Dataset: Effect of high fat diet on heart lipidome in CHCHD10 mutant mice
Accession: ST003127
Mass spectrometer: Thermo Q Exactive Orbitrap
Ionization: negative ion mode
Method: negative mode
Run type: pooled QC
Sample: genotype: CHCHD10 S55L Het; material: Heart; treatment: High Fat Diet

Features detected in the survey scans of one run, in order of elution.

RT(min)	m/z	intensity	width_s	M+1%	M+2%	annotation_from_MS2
1.80	665.069	1.2e6	8	23	7
1.81	606.075	9.6e6	6	20	6
1.84	485.102	4.4e6	5	20	10
1.84	586.096	2.0e6	6	22	4	C17H26N5O14P2-
1.84	303.033	1.8e6	7	8	11	C7H15N2O7S2-
1.84	784.150	1.5e6	7	33	10
1.84	565.048	1.2e6	7	16	-	Uridine diphosphate glucose, C15H24N2O17P2 [M-H]-
1.84	333.059	1.1e6	5	10	-	C9H18O11P-
1.84	558.064	1.0e6	6	16	-	C15H22N5O14P2-
1.86	347.040	1.5e7	8	10	2
1.86	346.056	1.3e7	8	10	2
1.86	245.043	6.2e6	6	7	-	C6H14O8P-
1.86	298.070	1.3e6	12	-	-	C9H17NO8P-
1.86	259.022	1.1e6	12	-	-
1.86	337.078	1.0e6	6	-	-	C12H17O11-
1.89	306.077	5.6e6	15	8	4
1.89	369.022	1.3e6	8	-	-
1.89	309.113	1.3e6	8	-	-	C11H21N2O6S-
1.91	228.051	6.3e6	9	10	-	C9H10NO6-
1.91	384.996	1.5e6	6	10	-
1.91	344.032	1.5e6	9	9	10
1.91	213.049	1.1e6	8	-	-
1.91	328.059	1.1e6	8	-	-
1.97	292.059	2.2e6	8	-	-
1.97	277.059	1.8e6	9	-	-
1.97	308.032	1.6e6	8	-	-
1.97	330.998	1.1e6	8	-	-
1.99	286.978	1.5e7	8	4	13
1.99	271.004	1.1e7	8	3	8
1.99	392.088	6.2e6	8	12	4
1.99	249.022	3.7e6	8	-	-
1.99	381.066	3.6e6	8	13	-	C12H12F3N4O7-
1.99	303.050	2.6e6	8	11	34
1.99	293.033	2.3e6	9	-	-
1.99	433.974	2.2e6	6	-	-
1.99	596.946	1.9e6	6	-	-
1.99	309.016	1.8e6	8	-	-
1.99	215.033	1.8e6	9	-	-
1.99	449.948	1.6e6	8	-	-
1.99	293.042	1.5e6	8	-	-
1.99	574.963	1.5e6	6	19	-
1.99	537.007	1.3e6	8	-	-
1.99	558.989	1.2e6	6	-	-
1.99	259.940	1.2e6	11	-	-
1.99	507.907	1.1e6	6	-	-
1.99	418.001	1.1e6	6	-	-
1.99	472.054	1.0e6	11	-	-
2.02	267.073	4.9e7	9	11	1
2.02	368.077	6.2e6	8	11	-
2.02	357.055	4.9e6	8	10	-
2.02	430.044	3.5e6	8	13	10
2.02	302.066	3.3e6	8	11	28
2.02	380.082	3.0e6	6	-	-
2.02	279.039	2.8e6	8	9	32
2.02	414.070	2.0e6	8	-	-
2.02	335.061	1.8e6	9	-	-
2.02	351.035	1.7e6	9	11	-
2.02	391.104	1.6e6	8	-	-
2.04	312.095	4.0e6	9	10	-	C11H14N5O6-
2.04	243.062	2.4e6	9	9	-
2.04	514.284	2.3e6	9	30	-
2.04	226.996	1.9e6	9	8	27
2.04	305.012	1.7e6	6	-	-
2.07	356.121	2.0e6	7	11	-
2.07	333.094	2.0e6	6	14	-	C12H17N2O9-
2.09	251.995	1.4e6	8	-	-
2.09	281.051	1.2e6	7	-	-	C9H13O10-
2.09	263.041	1.1e6	12	-	-	C9H11O9-
2.12	217.012	2.0e6	7	6	7
2.12	218.103	1.8e6	8	10	-	pantothenic acid, C9H17NO5 [M-H]-
2.17	243.968	8.4e6	21	-	-
3.29	374.245	3.4e6	8	-	-
3.29	420.251	2.2e6	8	24	-
3.32	534.228	1.1e6	9	38	9
3.45	329.047	9.9e5	7	11	7
4.28	568.269	1.6e6	9	32	7
4.42	619.289	2.2e7	7	33	7	LPI 20:4, C29H49O12P [M-H]-
4.48	311.169	2.5e6	12	18	2
4.53	595.289	2.2e6	8	-	-	LPI 18:2, C27H49O12P [M-H]-
4.96	507.273	2.7e6	8	26	5
5.00	621.304	2.9e6	7	33	-	LPI 20:3, C29H51O12P [M-H]-
5.02	612.330	2.4e7	7	35	8	LPC 22:6, C30H50NO7P [M+HCOO]-
5.19	325.184	2.8e6	22	-	-
5.19	507.272	2.8e6	7	22	6
5.19	295.228	1.2e6	7	17	-
5.23	592.265	1.3e6	8	32	9
5.24	524.278	4.5e7	7	30	6
5.24	588.330	3.0e7	7	31	7	LPC 20:4, C28H50NO7P [M+HCOO]-
5.24	1067.610	1.5e6	6	67	23
5.25	624.203	1.0e6	7	39	16
5.35	504.309	2.0e6	7	26	6	C25H47NO7P-
5.35	621.304	1.6e6	8	34	6	LPI 20:3, C29H51O12P [M-H]-
5.35	564.330	6.6e7	7	32	7
5.35	632.318	2.1e6	8	30	8	C28H52NNaO11P-
5.35	1083.662	1.9e6	6	71	21
5.35	581.321	1.4e6	8	34	4
5.35	554.302	1.2e6	8	30	30
5.40	614.346	3.6e6	7	31	7	LPC 22:5, C30H52NO7P [M+HCOO]-
5.40	1019.611	9.9e5	6	67	19
5.43	500.278	3.0e7	7	28	5
5.43	647.320	1.1e6	6	35	-	LPI 22:4, C31H53O12P [M-H]-
5.44	552.273	2.6e6	6	33	8
5.44	568.265	1.1e6	7	33	-
5.55	571.288	2.2e6	7	25	7	LPI 16:0, C25H49O12P [M-H]-
5.56	564.330	4.1e7	7	31	6	LPC 18:2, C26H50NO7P [M+HCOO]-
5.56	476.278	1.9e7	6	26	4
5.56	319.228	1.2e7	6	21	2
5.56	632.318	1.6e6	9	33	9	C28H52NNaO11P-
5.56	504.309	1.3e6	7	25	-
5.56	995.610	1.1e6	6	55	17
5.57	526.294	2.3e6	6	28	6	LPE 22:5, C27H46NO7P [M-H]-
5.62	528.273	1.0e6	6	26	-
5.64	339.200	2.6e6	12	22	4
5.67	597.304	2.1e6	7	33	7	LPI 18:1, C27H51O12P [M-H]-
5.68	590.346	3.7e6	7	32	7	C29H53NO9P-
5.70	614.346	4.4e6	7	36	9	LPC 22:5, C30H52NO7P [M+HCOO]-
5.72	509.288	5.6e6	7	28	6
5.77	483.273	9.5e6	6	25	5
5.88	526.294	7.8e6	7	31	6
5.94	540.331	6.2e6	7	27	5
6.00	616.362	1.6e6	7	36	8	LPC 22:4, C30H54NO7P [M+HCOO]-
6.08	573.390	1.2e6	7	-	-
6.09	634.334	1.6e6	6	31	7
6.10	566.346	2.5e7	7	32	6
6.13	1061.679	1.7e6	7	56	24
6.14	460.283	1.5e6	7	29	-
6.15	480.309	4.9e6	7	25	-
6.15	452.278	1.1e6	6	34	-
6.16	540.330	1.1e8	8	29	6
6.16	1035.663	5.8e6	7	51	18
6.18	1103.650	1.2e6	7	58	24
6.19	608.318	3.5e6	9	27	-
6.19	557.320	2.2e6	9	29	-
6.19	528.309	2.2e6	7	30	87	LPE 22:4, C27H48NO7P [M-H]-
6.19	592.302	1.1e6	9	45	-
6.28	573.390	2.6e7	8	28	6
6.28	485.337	4.1e6	7	23	4
6.28	572.384	1.6e6	8	-	-
6.28	641.377	1.3e6	8	29	7
6.31	592.362	1.7e6	8	32	7	LPC 20:2, C28H54NO7P [M+HCOO]-
6.32	566.346	2.1e7	8	31	6	LPC 18:1, C26H52NO7P [M+HCOO]-
6.33	478.293	3.1e6	8	27	-	LPE 18:1, C23H46NO7P [M-H]-
6.34	634.333	1.0e6	8	39	-	C28H54NNaO11P-
6.37	452.278	2.6e7	7	24	4
6.40	520.265	1.6e6	7	27	4
6.49	553.325	1.7e6	8	25	6
6.50	485.337	3.2e7	7	25	4
6.50	447.092	1.1e6	7	23	11
6.51	484.331	2.1e6	9	-	-
6.53	546.281	1.7e6	10	26	5
6.53	964.638	1.6e6	6	51	17
6.53	592.362	1.0e6	8	40	-	LPC 20:2, C28H54NO7P [M+HCOO]-
6.54	478.293	3.4e7	7	26	4
6.60	599.320	6.6e7	7	30	6
6.60	524.335	4.6e6	7	31	5	C25H51NO8P-
6.61	1199.647	1.2e6	6	61	23
6.62	667.308	2.0e6	8	32	9
6.67	524.299	3.8e6	8	28	4	C24H47NO9P-
6.67	698.287	1.3e6	6	32	10
6.73	390.268	1.6e6	7	22	4
6.75	526.351	1.1e6	7	29	7
6.77	554.346	2.0e6	7	30	6
6.77	621.335	1.5e6	9	45	11
6.90	436.283	1.8e7	8	23	4	C21H43NO6P-
6.90	511.304	2.9e6	7	28	5	LPG 18:0, C24H49O9P [M-H]-
6.90	504.271	1.5e6	8	24	5
7.04	466.294	1.1e6	7	24	5	LPE 17:0, C22H46NO7P [M-H]-
7.05	462.299	9.2e6	8	25	4	C23H45NO6P-
7.17	568.362	4.2e6	8	31	6
7.43	585.352	3.0e6	15	-	-
7.43	297.243	1.8e6	7	25	-
7.43	637.353	1.5e6	15	25	-
7.43	1160.716	1.3e6	11	-	-
7.46	558.333	3.2e6	12	32	30	C26H54ClNO7P-
7.47	568.362	2.2e8	9	30	6
7.47	1091.725	1.5e7	8	54	20
7.47	508.340	7.2e6	9	28	5	C25H51NO7P-
7.47	480.309	5.1e6	8	-	-
7.47	1108.715	1.0e6	12	47	27
7.48	612.352	1.0e6	8	44	-
7.49	1159.712	1.8e6	12	-	-
7.49	481.313	1.4e6	8	24	-
7.52	636.349	4.8e6	15	-	-
7.55	620.334	1.2e6	15	62	20
7.60	485.069	3.8e6	7	22	12
7.60	557.108	2.0e6	8	33	17
7.74	578.287	1.3e6	13	-	-
7.76	1003.673	1.2e6	11	60	23
7.77	580.234	1.8e6	10	-	-
7.77	984.611	1.8e6	11	34	-
7.77	549.300	1.4e6	14	-	-
7.78	480.309	1.5e8	9	26	4
7.78	961.626	1.5e7	7	54	18	C46H95N2O14P2-
7.82	983.608	3.5e6	11	-	-
7.82	565.288	1.4e6	15	-	-
7.83	548.297	4.9e6	13	-	-
7.92	327.233	2.7e6	7	25	4
8.05	649.366	1.3e6	10	36	-
8.39	303.233	3.6e6	8	22	2	C20H32O2 [M-H]-
8.48	464.315	1.4e7	8	27	4
8.48	532.302	1.6e6	8	28	6
8.76	379.158	1.6e6	9	21	5
8.76	311.169	1.0e6	8	18	5
8.77	279.233	1.5e6	8	23	2
8.77	398.132	1.2e6	10	27	31
8.93	825.109	1.1e6	8	46	25
8.96	604.364	1.0e6	8	34	-
9.17	923.507	3.2e6	9	50	15	C45H81O15P2-
9.25	550.282	1.0e6	9	32	5
9.27	465.304	1.2e7	8	31	4
9.27	533.292	1.1e6	8	31	6
9.47	923.507	3.3e6	10	52	15	C45H81O15P2-
9.77	923.507	4.5e6	9	51	-	C45H81O15P2-
10.35	381.174	1.3e6	10	21	5
10.38	281.249	1.1e6	10	-	-
11.39	817.504	1.3e6	11	54	15	C46H75O10P [M-H]-
11.43	923.507	2.9e6	10	51	17
11.94	854.499	1.3e6	11	53	-
12.24	769.503	5.8e6	9	46	14
12.51	830.499	2.3e6	11	53	15	PS 40:8, C46H74NO10P [M-H]-
12.68	881.519	1.7e6	10	53	17	PI 38:6, C47H79O13P [M-H]-
13.01	819.519	1.3e6	11	53	-	PG 40:7, C46H77O10P [M-H]-
13.28	1151.706	1.2e6	11	-	-
13.49	822.531	1.1e6	12	50	-	PC 36:6, C44H76NO8P [M+HCOO]-
13.58	795.519	1.1e6	10	52	15	C44H76O10P-
13.63	824.545	1.6e6	11	51	15	PC 36:5, C44H78NO8P [M+HCOO]-
13.65	898.561	3.5e6	11	58	-	PC 42:10, C50H80NO8P [M+HCOO]-
13.73	881.519	3.1e6	11	66	-	PI 38:6, C47H79O13P [M-H]-
13.74	769.503	2.3e6	11	47	-	PG 36:4, C42H75O10P [M-H]-
13.90	848.545	1.3e6	23	55	18	PC 38:7, C46H78NO8P [M+HCOO]-
13.98	771.518	1.5e7	12	46	12
13.98	839.506	1.4e6	11	-	-
14.11	806.498	1.8e6	12	57	16	PS 38:6, C44H74NO10P [M-H]-
14.17	745.550	3.4e6	12	46	-	SM 34:2;O2, C39H77N2O6P [M+HCOO]-
14.19	891.550	1.9e6	16	-	-
14.21	874.560	5.6e7	12	56	16
14.21	942.547	4.0e6	15	59	20
14.21	892.554	1.1e6	15	-	-
14.22	832.513	2.2e6	12	50	-
14.22	864.532	1.4e6	14	-	-
14.34	857.518	2.5e7	11	51	-
14.37	859.525	3.9e6	12	22	-
14.38	925.506	1.5e6	11	55	15
14.38	824.545	1.2e6	23	-	-	PC 36:5, C44H78NO8P [M+HCOO]-
14.47	810.508	1.9e6	11	47	16	PE 42:10, C47H74NO8P [M-H]-
14.51	883.534	3.1e7	12	52	17	PI 38:5, C47H81O13P [M-H]-
14.51	951.522	2.2e6	13	49	20
14.54	821.534	1.3e6	10	51	-	PG 40:6, C46H79O10P [M-H]-
14.54	886.543	1.2e6	12	-	-
14.57	760.492	2.6e6	11	47	-	PE 38:7, C43H72NO8P [M-H]-
14.57	848.545	1.0e6	11	-	-
14.57	774.529	2.3e6	12	-	-	PC 32:2, C40H76NO8P [M+HCOO]-
14.62	775.533	1.0e6	13	-	-
14.72	782.498	1.3e6	12	50	-	PS 36:4, C42H74NO10P [M-H]-
14.76	833.519	1.0e7	11	49	-
14.85	867.550	1.8e6	15	-	-
14.86	840.532	1.3e6	13	-	-	C46H80ClNO8P-
14.86	809.517	1.1e6	13	-	-
14.89	850.560	4.8e7	13	54	16	PC 38:6, C46H80NO8P [M+HCOO]-
14.89	918.548	3.6e6	14	-	-	C48H82NNaO12P-
14.89	808.513	2.3e6	14	-	-	PS 38:5, C44H76NO10P [M-H]-
14.90	861.540	2.2e6	12	-	-
14.91	859.534	1.3e7	12	-	-	PI 36:3, C45H81O13P [M-H]-
14.91	919.551	2.0e6	14	31	9
14.93	860.537	7.0e6	12	-	-
14.99	876.576	3.8e6	12	53	-	PC 40:7, C48H82NO8P [M+HCOO]-
15.05	788.514	5.0e6	12	-	-
15.05	800.545	2.9e6	26	50	18	PC 34:3, C42H78NO8P [M+HCOO]-
15.05	824.545	2.2e6	13	52	-	PC 36:5, C44H78NO8P [M+HCOO]-
15.05	769.503	1.3e6	10	56	-	PG 36:4, C42H75O10P [M-H]-
15.08	786.508	3.5e7	12	50	-
15.09	854.495	2.9e6	12	50	16	C46H74NNaO10P-
15.09	790.502	1.5e6	13	51	-
15.16	733.550	2.6e6	12	50	12	SM 33:1;O2, C38H77N2O6P [M+HCOO]-
15.24	736.492	2.3e6	12	45	-	PE 36:5, C41H72NO8P [M-H]-
15.30	895.551	2.1e6	16	50	-
15.31	844.554	1.0e6	17	35	-
15.33	843.550	2.0e6	17	-	-
15.36	826.560	7.8e7	13	51	34
15.37	894.548	4.2e6	16	-	-
15.38	816.532	1.6e6	14	-	-
15.44	760.492	1.0e6	11	54	-	C43H72NO8P [M-H]-
15.48	813.490	1.5e6	11	44	-	C41H75NaO12P-
15.49	745.502	3.0e7	11	45	12
15.54	885.550	2.8e6	13	51	19	PI 38:4, C47H83O13P [M-H]-
15.55	763.561	1.6e6	11	49	13
15.55	718.482	1.0e6	11	36	9	C41H69NO7P-
15.56	1195.731	2.0e6	12	71	29
15.60	871.534	4.7e6	10	55	17	PI 37:4, C46H81O13P [M-H]-
15.60	771.518	3.8e6	12	46	-
15.65	1179.737	7.1e6	12	72	28
15.67	812.523	1.1e6	12	-	-	C47H76NO8P [M-H]-
15.73	753.542	1.3e7	13	42	11
15.73	712.492	1.4e6	12	-	-	PE 34:3, C39H72NO8P [M-H]-
15.74	762.508	1.9e7	11	48	13	PE 38:6, C43H74NO8P [M-H]-
15.74	830.496	1.8e6	11	49	14
15.76	773.533	1.6e7	11	44	11	C42H79O10P [M-H]-
15.80	800.545	2.3e6	11	46	-	PC 34:3, C42H78NO8P [M+HCOO]-
15.84	944.563	1.0e6	7	50	16
15.86	788.520	2.8e6	10	55	-	C45H76NO8P [M-H]-
15.89	1205.752	1.7e6	11	65	-
15.96	918.548	4.2e6	20	-	-	C48H82NNaO12P-
15.97	790.537	2.5e6	12	-	-
15.97	850.645	1.4e6	13	47	-
15.97	868.553	1.2e6	22	-	-
15.99	852.567	3.8e7	13	25	-
15.99	840.532	3.0e6	14	55	-
16.00	1365.973	1.0e6	37	-	-
16.02	850.560	2.4e8	12	53	-	PC 38:6, C46H80NO8P [M+HCOO]-
16.02	920.557	9.9e5	26	-	-
16.03	740.546	2.2e7	11	43	11
16.04	867.550	2.0e6	23	-	-
16.05	919.551	2.2e6	18	-	-
16.05	739.540	1.4e6	10	-	-
16.05	791.541	1.3e6	13	-	-
16.09	886.554	1.1e6	24	-	-
16.14	876.576	1.8e7	13	52	17	PC 40:7, C48H82NO8P [M+HCOO]-
16.14	885.550	2.0e6	23	-	-	PI 38:4, C47H83O13P [M-H]-
16.15	909.550	2.4e7	11	55	19
16.19	738.508	2.1e7	11	44	11	PE 36:4, C41H74NO8P [M-H]-
16.22	806.495	1.0e6	10	-	-	C42H74NNaO10P-
16.25	770.513	1.4e7	11	53	15
16.31	765.559	1.1e6	9	-	-
16.32	750.528	6.1e6	10	46	12	PC 30:0, C38H76NO8P [M+HCOO]-
16.32	788.523	1.2e6	11	-	-	PE 40:7, C45H76NO8P [M-H]-
16.33	815.553	3.6e6	9	47	13
16.34	737.537	1.8e6	10	-	-
16.36	764.555	2.2e6	9	-	-
16.37	1450.132	1.9e6	9	92	46
16.38	747.566	9.1e7	11	45	12
16.38	687.540	2.3e6	11	-	-
16.41	1537.095	3.5e6	8	108	-
16.46	834.529	2.2e8	10	53	16	PS 40:6, C46H78NO10P [M-H]-
16.46	856.510	3.1e6	10	59	18	C46H76NNaO10P-
16.46	1539.102	2.0e6	8	-	-
16.52	776.545	4.9e6	13	54	14
16.52	744.498	1.2e6	9	-	-
16.54	782.638	9.2e6	10	49	13
16.54	894.547	2.3e6	10	54	20
16.56	878.591	2.7e6	9	56	-	PC 40:6, C48H84NO8P [M+HCOO]-
16.56	766.538	1.9e6	12	-	-
16.57	816.532	2.4e6	9	52	45
16.57	848.543	1.2e6	10	57	-
16.57	843.549	1.1e6	10	69	-
16.58	826.560	2.2e8	11	51	14
16.61	886.482	1.5e6	13	-	-
16.65	885.550	5.7e8	14	53	16
16.65	953.536	2.9e6	15	68	-
16.67	773.581	7.6e6	12	46	14	SM 36:2;O2, C41H81N2O6P [M+HCOO]-
16.68	886.625	1.4e6	8	-	-
16.69	221.390	1.7e6	12	-	-
16.71	852.576	5.8e7	12	54	15	PC 38:5, C46H82NO8P [M+HCOO]-
16.75	855.587	2.0e6	11	-	-
16.75	1571.087	1.9e6	8	-	-
16.76	1528.029	2.0e6	6	-	-
16.76	1544.069	1.9e6	9	72	46
16.76	830.497	1.8e6	10	-	-
16.77	762.508	1.9e8	10	48	13	PE 38:6, C43H74NO8P [M-H]-
16.77	911.565	1.1e7	11	60	21	PI 40:5, C49H85O13P [M-H]-
16.78	1570.082	1.7e6	9	-	-
16.80	1526.021	3.6e6	6	92	-
16.80	1572.088	1.0e6	9	53	-
16.84	1552.036	3.0e6	7	107	49
16.84	746.513	3.2e6	11	-	-
16.84	856.511	1.6e6	9	50	-
16.87	788.524	1.5e8	11	51	14
16.87	1520.069	1.8e6	10	89	59
16.87	1578.052	1.8e6	6	88	59
16.87	876.576	1.1e6	12	50	-
16.93	1546.084	5.4e6	9	92	47
16.94	834.565	3.1e7	9	55	13
16.94	1560.121	1.0e7	9	86	47
16.94	870.548	3.1e6	15	-	-	C44H82NNaO12P-
16.94	1592.126	1.5e6	8	92	-
16.94	794.532	1.2e6	18	43	-
16.96	802.560	3.6e8	12	48	13
16.96	792.532	3.4e6	13	-	-
16.96	742.538	3.0e6	12	-	-
16.99	1505.079	2.9e6	10	79	47
16.99	721.503	1.8e6	9	48	-	PG 32:0, C38H75O10P [M-H]-
16.99	1568.090	1.7e6	9	109	-
17.00	861.549	7.4e7	11	50	15	PI 36:2, C45H83O13P [M-H]-
17.00	743.541	1.9e6	11	-	-
17.00	793.536	1.7e6	12	-	-
17.01	747.518	9.9e7	13	45	12
17.01	810.529	4.9e7	14	50	15
17.01	1586.137	4.4e6	11	93	-
17.01	768.552	1.7e6	13	-	-
17.01	871.550	1.3e6	18	-	-
17.01	1496.043	1.1e6	7	82	-
17.04	819.551	1.7e6	19	62	-
17.05	864.574	2.2e6	9	46	19
17.06	860.581	3.1e6	12	-	-	C49H83NO9P-
17.06	1594.112	1.0e6	15	103	45
17.07	828.576	1.5e8	12	50	15
17.07	1588.142	2.1e6	12	-	-
17.07	1531.092	1.6e6	10	82	45
17.10	836.543	1.3e7	15	52	15	PS 40:5, C46H80NO10P [M-H]-
17.12	896.564	2.3e6	13	58	-
17.12	818.547	1.8e6	12	-	-
